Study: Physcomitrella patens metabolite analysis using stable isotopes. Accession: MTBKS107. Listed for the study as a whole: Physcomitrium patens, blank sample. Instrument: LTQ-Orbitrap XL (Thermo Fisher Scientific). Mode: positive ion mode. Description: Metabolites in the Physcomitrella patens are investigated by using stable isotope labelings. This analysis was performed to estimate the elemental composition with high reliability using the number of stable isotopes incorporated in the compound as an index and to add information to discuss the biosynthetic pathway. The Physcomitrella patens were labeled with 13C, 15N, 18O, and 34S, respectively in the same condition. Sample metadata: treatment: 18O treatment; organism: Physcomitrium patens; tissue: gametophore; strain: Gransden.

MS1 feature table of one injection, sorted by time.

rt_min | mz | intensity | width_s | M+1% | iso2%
6.59 | 283.132 | 2.4e4 | 11 | - | -
6.59 | 1047.302 | 2.3e4 | 16 | - | -
6.59 | 370.585 | 2.0e4 | 19 | - | -
6.59 | 667.202 | 1.7e4 | 15 | - | -
6.62 | 682.223 | 1.5e5 | 8 | - | -
6.62 | 520.170 | 1.3e5 | 11 | 20 | -
6.62 | 1059.376 | 1.1e5 | 11 | - | -
6.62 | 733.262 | 1.1e5 | 8 | - | -
6.62 | 1028.378 | 1.1e5 | 11 | - | -
6.62 | 738.151 | 9.0e4 | 15 | 21 | -
6.62 | 1221.430 | 8.2e4 | 8 | - | -
6.62 | 263.087 | 6.1e4 | 11 | - | -
6.62 | 351.160 | 3.8e4 | 9 | - | -
6.62 | 362.097 | 3.0e4 | 19 | - | -
6.62 | 973.325 | 2.8e4 | 11 | - | -
6.62 | 1062.257 | 2.7e4 | 9 | - | -
6.62 | 709.198 | 2.2e4 | 21 | - | -
6.62 | 844.274 | 1.7e4 | 11 | - | -
6.66 | 700.233 | 1.6e5 | 13 | 22 | 11
6.66 | 396.035 | 5.0e4 | 16 | - | -
6.66 | 367.082 | 3.9e4 | 23 | - | -
6.66 | 703.194 | 3.1e4 | 9 | - | -
6.66 | 211.552 | 3.0e4 | 31 | - | -
6.66 | 622.168 | 2.3e4 | 9 | - | -
6.66 | 785.223 | 1.8e4 | 12 | - | -
6.70 | 543.132 | 1.0e5 | 12 | - | -
6.70 | 219.538 | 9.6e4 | 20 | 16 | -
6.70 | 587.230 | 9.5e4 | 9 | - | -
6.70 | 280.051 | 7.8e4 | 9 | - | -
6.70 | 451.110 | 5.8e4 | 9 | - | -
6.70 | 558.088 | 4.9e4 | 12 | - | -
6.70 | 267.624 | 4.2e4 | 9 | - | -
6.70 | 272.065 | 3.7e4 | 9 | - | -
6.70 | 527.158 | 3.4e4 | 9 | - | -
6.70 | 1024.339 | 3.4e4 | 12 | - | -
6.70 | 900.205 | 3.2e4 | 12 | - | -
6.70 | 532.136 | 3.1e4 | 16 | - | -
6.70 | 945.269 | 2.6e4 | 12 | 87 | -
6.70 | 885.249 | 2.4e4 | 9 | - | -
6.70 | 250.074 | 2.2e4 | 12 | - | -
6.70 | 319.114 | 1.9e4 | 7 | - | -
6.70 | 524.150 | 1.7e4 | 14 | - | -
6.73 | 1350.479 | 8.4e4 | 14 | 38 | -
6.73 | 1333.452 | 5.6e4 | 18 | 61 | 27
6.73 | 603.153 | 4.4e4 | 9 | - | -
6.73 | 1041.365 | 4.2e4 | 12 | 47 | -
6.73 | 529.135 | 2.9e4 | 9 | - | -
6.73 | 927.827 | 2.8e4 | 12 | - | -
6.73 | 153.127 | 2.6e4 | 92 | - | -
6.73 | 613.664 | 2.3e4 | 12 | - | -
6.73 | 936.341 | 2.3e4 | 10 | 65 | -
6.73 | 865.246 | 1.8e4 | 9 | 75 | -
6.77 | 224.077 | 1.6e5 | 16 | - | -
6.77 | 270.118 | 1.2e5 | 14 | 8 | -
6.77 | 207.050 | 7.7e4 | 16 | - | -
6.77 | 867.238 | 6.9e4 | 12 | 41 | -
6.77 | 263.016 | 6.6e4 | 14 | - | -
6.77 | 225.060 | 5.0e4 | 16 | - | -
6.77 | 175.108 | 4.2e4 | 10 | - | -
6.77 | 851.264 | 3.2e4 | 12 | - | -
6.77 | 1017.367 | 3.1e4 | 10 | - | -
6.77 | 694.188 | 2.5e4 | 14 | 49 | -
6.77 | 1000.841 | 2.0e4 | 10 | - | -
6.77 | 829.784 | 1.9e4 | 14 | - | -
6.77 | 436.342 | 1.8e4 | 16 | - | -
6.77 | 274.127 | 1.7e4 | 10 | - | -
6.82 | 442.104 | 1.4e5 | 12 | 29 | -
6.82 | 189.039 | 1.1e5 | 16 | - | -
6.82 | 158.003 | 8.7e4 | 21 | - | -
6.82 | 882.194 | 7.0e4 | 12 | 26 | -
6.82 | 361.078 | 5.8e4 | 21 | 22 | -
6.82 | 705.185 | 5.6e4 | 14 | - | -
6.82 | 927.259 | 5.1e4 | 12 | - | -
6.82 | 462.219 | 4.7e4 | 10 | - | -
6.82 | 720.141 | 4.3e4 | 10 | - | -
6.82 | 434.118 | 4.0e4 | 12 | - | -
6.82 | 765.206 | 3.1e4 | 19 | - | -
6.82 | 158.961 | 3.0e4 | 19 | - | -
6.82 | 853.240 | 2.8e4 | 14 | - | -
6.82 | 837.795 | 2.7e4 | 14 | - | -
6.82 | 775.215 | 2.6e4 | 10 | - | -
6.82 | 426.129 | 2.6e4 | 12 | - | -
6.82 | 353.092 | 2.4e4 | 14 | - | -
6.82 | 846.811 | 2.2e4 | 9 | - | -
6.82 | 689.211 | 2.0e4 | 14 | - | -
6.82 | 130.602 | 1.9e4 | 9 | - | -
6.82 | 691.187 | 1.8e4 | 14 | - | -
6.86 | 272.088 | 1.7e5 | 12 | - | -
6.86 | 374.166 | 1.0e5 | 9 | - | -
6.86 | 232.980 | 8.6e4 | 16 | - | -
6.86 | 296.134 | 7.2e4 | 9 | - | -
6.86 | 186.956 | 5.1e4 | 28 | - | -
6.86 | 372.545 | 4.3e4 | 9 | - | -
6.86 | 339.129 | 3.7e4 | 9 | - | -
6.86 | 224.059 | 3.5e4 | 17 | - | -
6.86 | 744.083 | 3.2e4 | 9 | - | -
6.86 | 406.128 | 3.0e4 | 9 | - | -
6.86 | 204.027 | 2.0e4 | 14 | - | -
6.90 | 130.050 | 1.6e5 | 15 | - | -
6.90 | 469.190 | 1.4e5 | 9 | - | -
6.90 | 272.106 | 1.1e5 | 9 | - | -
6.90 | 364.135 | 1.1e5 | 9 | - | -
6.90 | 198.089 | 8.5e4 | 9 | - | -
6.90 | 185.590 | 7.8e4 | 6 | - | -
6.90 | 523.131 | 7.6e4 | 9 | - | -
6.90 | 222.097 | 5.5e4 | 15 | - | -
6.90 | 239.575 | 5.4e4 | 9 | - | -
6.90 | 175.119 | 5.3e4 | 13 | - | -
6.90 | 404.140 | 2.8e4 | 22 | - | -
6.90 | 910.810 | 1.9e4 | 12 | - | -
6.93 | 232.129 | 1.2e5 | 8 | - | -
6.93 | 999.849 | 9.8e4 | 10 | 97 | -
6.93 | 991.836 | 8.0e4 | 8 | - | -
6.93 | 152.584 | 6.5e4 | 9 | - | -
6.93 | 1081.374 | 5.7e4 | 9 | - | -
6.93 | 1008.859 | 4.2e4 | 16 | - | -
6.97 | 249.108 | 1.3e5 | 6 | - | -
6.97 | 203.103 | 1.2e5 | 6 | - | -
6.97 | 276.119 | 7.6e4 | 10 | - | -
6.97 | 1072.364 | 6.5e4 | 8 | 108 | -
6.97 | 1153.889 | 6.2e4 | 6 | - | -
6.97 | 344.155 | 6.2e4 | 8 | - | -
6.97 | 210.061 | 2.5e4 | 10 | - | -
7.00 | 217.118 | 1.7e5 | 8 | - | -
7.00 | 1135.377 | 1.6e5 | 8 | 55 | 22
7.00 | 856.257 | 1.6e5 | 8 | 33 | -
7.00 | 839.230 | 1.5e5 | 6 | - | -
7.00 | 424.199 | 1.5e5 | 6 | - | -
7.00 | 680.224 | 1.5e5 | 8 | 34 | -
7.00 | 825.251 | 1.5e5 | 8 | 40 | -
7.00 | 1477.494 | 1.3e5 | 8 | - | -
7.00 | 167.093 | 1.3e5 | 6 | - | -
7.00 | 219.098 | 1.2e5 | 8 | - | -
7.00 | 684.233 | 1.1e5 | 10 | - | -
7.00 | 1332.467 | 1.1e5 | 10 | - | -
7.00 | 418.134 | 1.1e5 | 8 | - | -
7.00 | 276.155 | 9.4e4 | 6 | - | -
7.00 | 987.304 | 9.4e4 | 8 | - | -
7.00 | 982.330 | 8.6e4 | 10 | 85 | -
7.00 | 386.067 | 8.1e4 | 6 | - | -
7.00 | 901.304 | 7.8e4 | 10 | 76 | -
7.00 | 244.093 | 7.8e4 | 12 | - | -
7.00 | 449.188 | 7.7e4 | 8 | - | -
7.00 | 330.139 | 7.5e4 | 8 | - | -
7.00 | 842.277 | 6.8e4 | 10 | 32 | -
7.00 | 205.118 | 6.6e4 | 8 | - | -
7.00 | 384.150 | 6.3e4 | 12 | - | -
7.00 | 1063.356 | 6.0e4 | 8 | 115 | -
7.00 | 149.100 | 5.9e4 | 6 | - | -
7.00 | 397.128 | 5.8e4 | 6 | - | -
7.00 | 217.129 | 5.5e4 | 10 | - | -
7.00 | 306.149 | 5.5e4 | 6 | - | -
7.00 | 909.817 | 5.3e4 | 8 | - | -
7.00 | 295.102 | 4.6e4 | 12 | - | -
7.00 | 212.113 | 4.5e4 | 10 | - | -
7.00 | 197.745 | 3.7e4 | 12 | - | -
7.00 | 281.135 | 3.7e4 | 8 | - | -
7.00 | 189.123 | 3.7e4 | 6 | - | -
7.00 | 649.192 | 3.6e4 | 12 | - | -
7.00 | 739.250 | 3.4e4 | 8 | - | -
7.00 | 180.087 | 3.0e4 | 8 | - | -
7.00 | 188.615 | 3.0e4 | 12 | - | -
7.00 | 188.622 | 3.0e4 | 16 | - | -
7.00 | 188.639 | 2.9e4 | 14 | - | -
7.00 | 188.635 | 2.9e4 | 14 | - | -
7.00 | 218.102 | 2.7e4 | 12 | - | -
7.00 | 188.628 | 2.7e4 | 17 | - | -
7.00 | 188.619 | 2.5e4 | 14 | - | -
7.00 | 334.161 | 2.5e4 | 10 | - | -
7.00 | 188.644 | 2.5e4 | 12 | - | -
7.00 | 244.129 | 2.5e4 | 10 | - | -
7.00 | 1145.386 | 2.4e4 | 8 | - | -
7.00 | 310.150 | 2.3e4 | 19 | - | -
7.00 | 188.632 | 2.3e4 | 16 | - | -
7.00 | 188.612 | 2.2e4 | 12 | - | -
7.00 | 188.608 | 2.2e4 | 14 | - | -
7.00 | 188.648 | 2.0e4 | 14 | - | -
7.00 | 314.108 | 2.0e4 | 12 | - | -
7.00 | 188.651 | 1.9e4 | 12 | - | -
7.03 | 278.573 | 1.6e5 | 10 | - | -
7.03 | 377.048 | 1.5e5 | 10 | - | -
7.03 | 233.946 | 1.1e5 | 21 | - | -
7.03 | 326.149 | 9.9e4 | 8 | - | -
7.03 | 434.188 | 9.7e4 | 12 | - | -
7.03 | 238.092 | 8.6e4 | 10 | - | -
7.03 | 526.025 | 8.2e4 | 6 | - | -
7.03 | 698.235 | 7.4e4 | 10 | - | -
7.03 | 344.134 | 7.1e4 | 8 | - | -
7.03 | 162.076 | 6.5e4 | 8 | - | -
7.03 | 820.277 | 5.9e4 | 10 | 86 | -
7.03 | 303.130 | 5.8e4 | 11 | - | -
7.03 | 369.163 | 4.8e4 | 8 | - | -
7.03 | 367.117 | 4.3e4 | 8 | - | -
7.03 | 130.086 | 3.5e4 | 10 | - | -
7.03 | 378.151 | 2.7e4 | 8 | - | -
7.03 | 222.061 | 2.5e4 | 10 | - | -
7.03 | 221.066 | 2.2e4 | 11 | - | -
7.06 | 613.160 | 1.0e5 | 11 | - | -
7.06 | 618.224 | 7.9e4 | 9 | - | -
7.06 | 663.247 | 7.4e4 | 8 | - | -
7.06 | 346.125 | 5.5e4 | 8 | - | -
7.06 | 152.055 | 5.4e4 | 29 | - | -
7.06 | 233.113 | 4.3e4 | 15 | - | -
7.06 | 746.249 | 4.3e4 | 8 | - | -
7.06 | 615.164 | 3.4e4 | 11 | - | -
7.06 | 264.020 | 3.0e4 | 11 | - | -
7.06 | 162.112 | 2.7e4 | 11 | - | -
7.06 | 256.034 | 2.5e4 | 11 | - | -
7.06 | 631.093 | 2.4e4 | 6 | - | -
7.10 | 285.119 | 3.3e4 | 13 | - | -
7.10 | 338.144 | 2.7e4 | 7 | - | -
7.10 | 349.136 | 2.2e4 | 11 | - | -
7.10 | 186.040 | 2.2e4 | 9 | - | -
7.10 | 622.255 | 2.1e4 | 7 | - | -
7.10 | 319.966 | 2.0e4 | 16 | - | -
7.10 | 475.693 | 1.8e4 | 11 | - | -
7.13 | 460.203 | 1.3e5 | 11 | 19 | -
7.13 | 263.087 | 7.5e4 | 14 | - | -
7.13 | 342.139 | 7.5e4 | 14 | - | -
7.13 | 291.020 | 3.9e4 | 19 | - | -
7.13 | 420.173 | 3.8e4 | 11 | - | -
7.13 | 175.108 | 3.4e4 | 12 | - | -
7.13 | 508.363 | 2.9e4 | 9 | - | -
7.13 | 116.510 | 1.8e4 | 64 | - | -
7.17 | 259.140 | 1.7e5 | 12 | 11 | -
7.17 | 220.118 | 6.7e4 | 12 | - | -
7.17 | 203.139 | 4.9e4 | 7 | - | -
7.17 | 180.127 | 2.8e4 | 9 | - | -
7.17 | 275.135 | 2.5e4 | 12 | - | -
7.17 | 257.077 | 1.8e4 | 17 | - | -
7.21 | 154.002 | 6.6e4 | 21 | - | -
7.21 | 373.263 | 2.1e4 | 12 | - | -
7.21 | 441.019 | 1.8e4 | 25 | - | -
7.25 | 322.970 | 1.5e5 | 68 | 8 | -
7.25 | 171.149 | 1.4e5 | 71 | 10 | -
7.25 | 237.019 | 3.2e4 | 38 | - | -
7.25 | 381.079 | 3.1e4 | 36 | - | -
7.25 | 279.159 | 2.8e4 | 168 | - | -
7.25 | 249.206 | 2.4e4 | 105 | - | -
7.25 | 211.019 | 2.0e4 | 25 | - | -
7.30 | 229.975 | 1.7e5 | 66 | 5 | -
7.30 | 163.133 | 7.6e4 | 155 | - | -
7.30 | 172.060 | 4.8e4 | 13 | - | -
7.30 | 531.065 | 2.4e4 | 31 | - | -
7.30 | 147.076 | 2.4e4 | 48 | - | -
7.30 | 180.159 | 2.1e4 | 162 | - | -
7.30 | 306.997 | 2.0e4 | 40 | - | -
7.30 | 190.071 | 1.9e4 | 13 | - | -
7.30 | 110.020 | 1.9e4 | 52 | - | -
7.30 | 190.029 | 1.8e4 | 38 | - | -
7.34 | 135.065 | 2.5e4 | 26 | - | -
7.38 | 314.145 | 1.7e5 | 23 | 10 | 21
7.38 | 446.151 | 3.0e4 | 26 | 18 | -
7.38 | 229.155 | 2.5e4 | 18 | - | -
7.38 | 273.076 | 2.0e4 | 26 | - | -
7.42 | 371.316 | 3.9e4 | 1283 | - | -
7.42 | 241.050 | 3.7e4 | 34 | - | -
7.47 | 297.118 | 1.7e4 | 26 | - | -
7.51 | 128.018 | 3.1e4 | 69 | - | -
7.56 | 202.180 | 1.5e5 | 21 | 10 | -
7.56 | 251.016 | 4.4e4 | 59 | - | -
7.64 | 276.970 | 1.8e4 | 36 | - | -
7.69 | 172.977 | 8.3e4 | 55 | - | -
7.69 | 274.176 | 3.7e4 | 24 | 10 | -
7.69 | 475.191 | 1.9e4 | 19 | 31 | -
7.73 | 195.088 | 9.9e4 | 112 | 7 | -
7.73 | 279.970 | 4.6e4 | 69 | - | -
7.73 | 113.133 | 3.5e4 | 305 | - | -
7.82 | 170.081 | 6.4e4 | 31 | 7 | -
7.82 | 104.071 | 2.1e4 | 10 | - | -
7.82 | 255.232 | 1.8e4 | 399 | - | -
7.95 | 256.129 | 9.0e4 | 33 | - | -
7.99 | 204.992 | 5.0e4 | 71 | - | -
7.99 | 136.004 | 2.7e4 | 64 | - | -
8.16 | 150.058 | 6.9e4 | 20 | 4 | -
8.16 | 283.102 | 2.3e4 | 36 | 12 | -
8.16 | 321.058 | 1.7e4 | 25 | - | -
8.20 | 300.129 | 1.5e5 | 36 | 9 | 2
8.20 | 238.074 | 1.4e5 | 23 | 7 | 6
8.20 | 328.160 | 1.1e5 | 33 | 11 | 3
8.20 | 186.956 | 9.5e4 | 36 | 3 | -
8.20 | 158.003 | 8.9e4 | 67 | - | -
8.20 | 141.959 | 8.8e4 | 64 | - | -
8.20 | 277.103 | 6.3e4 | 30 | 10 | -
8.20 | 684.256 | 5.9e4 | 18 | 25 | 10
8.20 | 158.961 | 4.5e4 | 33 | - | -
8.20 | 433.204 | 3.9e4 | 23 | 16 | -
8.20 | 292.133 | 2.9e4 | 28 | 14 | -
8.20 | 224.014 | 1.7e4 | 25 | - | -
8.24 | 487.166 | 1.9e4 | 20 | 18 | -
8.24 | 505.176 | 1.8e4 | 20 | 23 | -
8.29 | 279.004 | 8.4e4 | 98 | - | -
8.29 | 191.954 | 6.0e4 | 13 | - | -
8.29 | 184.986 | 4.8e4 | 10 | - | -
8.29 | 111.020 | 4.6e4 | 10 | - | -
8.29 | 230.985 | 2.9e4 | 13 | - | -
8.29 | 227.983 | 2.8e4 | 10 | - | -
8.29 | 199.988 | 2.2e4 | 10 | - | -
8.42 | 172.170 | 1.8e4 | 346 | - | -
8.46 | 119.107 | 6.3e4 | 39 | - | -
8.46 | 177.039 | 3.9e4 | 29 | 5 | -
8.46 | 339.092 | 2.7e4 | 39 | 11 | -
8.50 | 141.959 | 9.7e4 | 24 | - | -
8.55 | 829.282 | 8.4e4 | 26 | 37 | 15
8.59 | 846.309 | 9.9e4 | 29 | 31 | 13
8.59 | 158.003 | 8.9e4 | 37 | - | -
8.64 | 171.149 | 1.2e5 | 45 | - | -
8.68 | 405.162 | 8.5e4 | 21 | 15 | -
8.68 | 649.219 | 5.8e4 | 21 | 24 | 9
8.73 | 184.986 | 4.1e4 | 10 | - | -
8.73 | 233.980 | 3.5e4 | 10 | 7 | -
8.81 | 141.959 | 9.8e4 | 13 | - | -
8.86 | 388.182 | 1.8e4 | 45 | 16 | -
8.90 | 210.061 | 6.2e4 | 11 | - | -
8.95 | 182.985 | 9.1e4 | 127 | - | -
8.95 | 158.003 | 8.9e4 | 13 | - | -
8.95 | 195.088 | 8.5e4 | 21 | - | -
8.99 | 186.956 | 1.3e5 | 67 | - | -
8.99 | 141.959 | 1.0e5 | 24 | - | -
9.03 | 256.082 | 1.5e5 | 21 | 11 | 2
9.12 | 535.188 | 2.3e4 | 40 | 18 | -
9.12 | 256.066 | 1.8e4 | 34 | - | -
9.17 | 193.034 | 8.7e4 | 24 | 5 | -
9.17 | 175.024 | 6.5e4 | 24 | 5 | -
9.17 | 337.975 | 3.4e4 | 24 | 8 | -
9.21 | 158.003 | 8.9e4 | 24 | - | -
9.21 | 287.980 | 3.4e4 | 24 | 7 | 7
9.30 | 268.061 | 2.8e4 | 98 | - | -
9.30 | 107.070 | 1.7e4 | 29 | - | -
9.39 | 283.263 | 4.5e4 | 441 | - | -
9.43 | 171.149 | 1.1e5 | 16 | - | -
9.52 | 119.107 | 6.4e4 | 19 | - | -
9.56 | 846.308 | 2.7e4 | 19 | 35 | -
9.56 | 133.086 | 2.3e4 | 242 | - | -
9.56 | 520.189 | 1.9e4 | 19 | 21 | -
9.65 | 141.959 | 1.1e5 | 27 | - | -
9.70 | 171.149 | 1.1e5 | 32 | - | -
9.70 | 158.003 | 8.1e4 | 27 | - | -
9.70 | 119.107 | 6.4e4 | 39 | - | -
9.70 | 153.127 | 4.6e4 | 276 | - | -
9.70 | 129.127 | 2.1e4 | 283 | - | -
9.70 | 118.943 | 1.7e4 | 29 | - | -
9.74 | 1008.361 | 1.5e5 | 15 | 40 | 19
9.74 | 209.964 | 7.4e4 | 21 | - | -
9.74 | 191.954 | 6.7e4 | 19 | - | -
9.74 | 184.986 | 4.1e4 | 10 | - | -
9.74 | 111.020 | 3.3e4 | 10 | - | -
9.74 | 179.070 | 3.1e4 | 266 | 11 | -
9.74 | 523.131 | 2.4e4 | 13 | 38 | -
9.74 | 265.972 | 2.3e4 | 37 | - | -
9.74 | 219.948 | 1.9e4 | 10 | - | -
9.79 | 146.092 | 8.1e4 | 10 | - | -
9.79 | 238.092 | 6.8e4 | 9 | - | -
9.79 | 163.940 | 2.1e4 | 15 | - | -
9.83 | 141.018 | 1.6e5 | 9 | - | -
9.83 | 217.523 | 1.6e5 | 9 | - | -
9.83 | 348.070 | 1.4e5 | 9 | - | -
9.83 | 224.014 | 1.1e5 | 9 | - | -
9.83 | 384.150 | 7.4e4 | 9 | - | -
9.83 | 392.004 | 5.1e4 | 6 | - | -
9.83 | 377.048 | 4.3e4 | 9 | - | -
9.83 | 361.074 | 4.3e4 | 9 | - | -
9.83 | 209.536 | 3.8e4 | 9 | - | -
9.83 | 438.009 | 3.3e4 | 6 | - | -
9.83 | 224.128 | 3.0e4 | 9 | - | -
9.83 | 201.548 | 2.9e4 | 9 | - | -
9.83 | 363.050 | 2.4e4 | 9 | - | -
9.83 | 484.033 | 2.0e4 | 9 | - | -
9.83 | 455.080 | 1.7e4 | 9 | - | -
9.83 | 218.024 | 1.7e4 | 9 | - | -
9.86 | 562.247 | 1.6e5 | 6 | - | -
9.86 | 829.282 | 1.4e5 | 9 | 34 | 12
9.86 | 256.066 | 1.3e5 | 11 | - | -
9.86 | 1315.441 | 1.2e5 | 9 | 52 | 31
9.86 | 576.159 | 1.1e5 | 6 | - | -
9.86 | 973.324 | 1.1e5 | 9 | 49 | 18
9.86 | 1170.414 | 1.0e5 | 9 | 50 | 23
9.86 | 332.562 | 1.0e5 | 6 | 21 | -
9.86 | 811.271 | 9.4e4 | 17 | 38 | 14
9.86 | 305.146 | 9.2e4 | 6 | - | -
9.86 | 325.113 | 8.0e4 | 11 | 11 | -
9.86 | 359.677 | 7.6e4 | 9 | 28 | -
9.86 | 1135.377 | 7.3e4 | 6 | 47 | -
9.86 | 664.116 | 7.3e4 | 6 | - | -
9.86 | 649.219 | 6.9e4 | 11 | 25 | -
9.86 | 856.257 | 6.4e4 | 9 | - | -
9.86 | 197.107 | 6.2e4 | 9 | 20 | -
9.86 | 295.156 | 5.6e4 | 9 | - | -
9.86 | 667.229 | 5.5e4 | 30 | 30 | -
9.86 | 449.188 | 5.1e4 | 6 | - | -
9.86 | 434.188 | 5.0e4 | 9 | - | -
9.86 | 263.087 | 4.6e4 | 9 | - | -
9.86 | 1477.494 | 4.5e4 | 6 | 43 | -
9.86 | 1332.467 | 4.1e4 | 6 | 44 | -
9.86 | 820.276 | 3.8e4 | 9 | 66 | -
9.86 | 303.130 | 3.7e4 | 6 | - | -
9.86 | 344.134 | 3.5e4 | 6 | - | -
9.86 | 233.113 | 3.4e4 | 6 | - | -
9.86 | 285.119 | 3.1e4 | 6 | - | -
9.86 | 487.166 | 3.0e4 | 9 | 21 | -
